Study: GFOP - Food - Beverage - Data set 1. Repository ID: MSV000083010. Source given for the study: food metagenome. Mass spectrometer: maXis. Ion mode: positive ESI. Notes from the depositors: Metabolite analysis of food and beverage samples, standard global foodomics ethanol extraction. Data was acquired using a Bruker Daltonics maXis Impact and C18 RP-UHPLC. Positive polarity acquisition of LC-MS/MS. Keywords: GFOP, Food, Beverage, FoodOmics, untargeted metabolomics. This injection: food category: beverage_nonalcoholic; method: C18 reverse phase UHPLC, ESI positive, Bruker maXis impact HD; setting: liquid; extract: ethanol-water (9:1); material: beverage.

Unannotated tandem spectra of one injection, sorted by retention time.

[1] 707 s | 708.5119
strong (above 33% of base peak)	664.4559	663.4546	608.3936	607.3913	551.3290	495.2660
medium (8-33%)	665.4604	552.3339	496.2681	439.2042

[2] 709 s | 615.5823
strong (above 33% of base peak)	615.5799
weak (below 8%)	132.9898

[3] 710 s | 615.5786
strong (above 33% of base peak)	615.5791
weak (below 8%)	613.4003

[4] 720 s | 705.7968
strong (above 33% of base peak)	705.7983
weak (below 8%)	690.4610	663.4553	607.3937	551.3558	495.2671	481.3012

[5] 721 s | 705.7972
strong (above 33% of base peak)	705.8010
weak (below 8%)	691.1517	690.7986	663.4631	533.3187
